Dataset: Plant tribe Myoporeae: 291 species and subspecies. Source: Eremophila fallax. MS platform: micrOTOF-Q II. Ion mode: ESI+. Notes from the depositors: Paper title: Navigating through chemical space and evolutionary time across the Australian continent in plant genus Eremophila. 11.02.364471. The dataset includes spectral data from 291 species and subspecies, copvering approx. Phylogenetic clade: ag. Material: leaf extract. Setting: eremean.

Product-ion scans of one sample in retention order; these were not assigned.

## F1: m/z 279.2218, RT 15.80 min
mz_array <- c(67.055, 69.072, 79.054, 80.069, 81.070, 82.072, 83.050, 91.058, 93.070, 95.086, 96.087, 105.068, 107.087, 109.101, 119.083, 121.100, 123.117, 131.086, 135.116, 149.133, 159.122, 165.127)
intensity_array <- c(71, 4, 17, 5, 100, 7, 8, 7, 11, 82, 5, 5, 13, 21, 5, 8, 10, 7, 8, 5, 7, 8)

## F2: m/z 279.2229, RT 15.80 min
mz_array <- c(65.036, 67.054, 69.071, 70.070, 79.054, 81.070, 82.073, 83.084, 93.068, 95.086, 96.089, 107.101, 109.059, 109.101, 121.102, 123.113, 127.075, 131.088, 135.118, 145.093, 149.135, 151.169)
intensity_array <- c(5, 63, 13, 4, 16, 100, 6, 6, 20, 69, 8, 6, 5, 15, 13, 9, 5, 6, 4, 4, 8, 5)

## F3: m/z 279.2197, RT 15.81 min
mz_array <- c(67.054, 68.056, 69.070, 79.057, 81.070, 83.093, 91.057, 93.072, 95.085, 96.088, 97.068, 109.064, 109.101, 111.077, 121.102, 123.120, 131.084, 135.119, 149.130, 151.166, 173.132, 187.177)
intensity_array <- c(100, 11, 4, 12, 93, 5, 6, 15, 77, 8, 4, 5, 18, 5, 7, 7, 6, 5, 11, 5, 5, 5)

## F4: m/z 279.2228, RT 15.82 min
mz_array <- c(67.053, 69.069, 79.053, 81.070, 82.069, 84.090, 91.054, 93.069, 95.085, 96.092, 107.089, 109.100, 110.103, 119.085, 121.102, 123.119, 131.086, 136.121, 137.129, 147.089, 149.091, 149.133)
intensity_array <- c(100, 8, 6, 91, 7, 4, 7, 18, 73, 8, 8, 36, 6, 5, 8, 6, 9, 5, 9, 5, 5, 6)

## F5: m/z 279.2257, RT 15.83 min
mz_array <- c(67.054, 69.068, 79.052, 81.070, 83.050, 85.062, 93.074, 95.086, 95.124, 96.087, 101.059, 107.084, 109.101, 121.098, 123.115, 133.099, 135.119, 149.129, 159.122, 178.216)
intensity_array <- c(53, 11, 13, 100, 11, 6, 11, 87, 5, 7, 6, 9, 22, 12, 10, 6, 9, 6, 10, 5)

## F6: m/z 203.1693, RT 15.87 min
mz_array <- c(67.053, 69.070, 79.053, 81.070, 91.055, 93.073, 95.085, 105.070, 106.074, 107.086, 109.099, 117.070, 119.084, 120.091, 123.117, 131.088, 132.091, 133.102, 145.101, 147.118, 148.121, 161.139)
intensity_array <- c(16, 17, 26, 22, 29, 24, 27, 100, 9, 18, 27, 9, 50, 5, 6, 6, 5, 30, 7, 44, 12, 11)

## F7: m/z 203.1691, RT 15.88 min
mz_array <- c(67.054, 69.070, 79.054, 81.069, 91.054, 93.072, 95.085, 105.070, 106.074, 107.086, 109.100, 117.070, 119.085, 121.102, 131.085, 133.099, 134.101, 145.102, 147.117, 148.124, 161.131, 162.141)
intensity_array <- c(22, 8, 20, 27, 56, 24, 31, 100, 15, 26, 25, 9, 50, 16, 12, 42, 7, 17, 66, 7, 11, 10)

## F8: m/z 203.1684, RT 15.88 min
mz_array <- c(67.055, 69.070, 79.055, 81.070, 91.054, 93.070, 95.086, 105.070, 106.074, 107.085, 109.101, 119.085, 120.089, 121.101, 131.084, 133.102, 134.105, 145.101, 147.117, 148.119, 159.116, 161.133)
intensity_array <- c(16, 13, 15, 36, 30, 21, 33, 100, 7, 20, 18, 55, 8, 13, 8, 31, 5, 8, 45, 9, 7, 12)

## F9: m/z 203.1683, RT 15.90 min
mz_array <- c(67.054, 69.070, 77.039, 79.054, 81.069, 91.055, 93.071, 95.085, 105.070, 106.074, 107.086, 109.100, 117.070, 119.086, 121.100, 131.085, 133.100, 145.101, 147.117, 148.121, 161.132, 175.148)
intensity_array <- c(16, 9, 5, 16, 27, 44, 17, 29, 100, 7, 19, 17, 7, 46, 13, 8, 40, 11, 55, 8, 15, 4)

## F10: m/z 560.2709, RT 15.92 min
mz_array <- c(83.048, 84.053, 163.072, 165.052, 181.121, 183.069, 217.123, 221.114, 222.125, 263.127, 281.135, 347.128, 445.179)
intensity_array <- c(100, 7, 5, 4, 4, 12, 6, 42, 8, 24, 6, 13, 8)

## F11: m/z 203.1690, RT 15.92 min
mz_array <- c(67.055, 69.070, 79.054, 81.069, 91.055, 93.070, 95.086, 105.070, 106.073, 107.086, 109.100, 117.070, 119.085, 121.101, 131.087, 133.102, 134.107, 145.101, 147.117, 148.121, 159.115, 161.133)
intensity_array <- c(17, 12, 17, 26, 45, 22, 24, 100, 8, 15, 19, 6, 55, 14, 7, 41, 5, 10, 54, 7, 5, 13)

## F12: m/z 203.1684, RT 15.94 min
mz_array <- c(67.055, 69.070, 79.054, 81.069, 91.055, 93.071, 95.086, 105.070, 106.075, 107.086, 109.102, 119.086, 120.090, 121.100, 131.086, 133.102, 134.105, 145.102, 147.117, 148.122, 159.118, 161.132)
intensity_array <- c(17, 10, 17, 24, 36, 20, 22, 100, 7, 16, 17, 48, 7, 11, 7, 40, 5, 10, 50, 6, 5, 16)
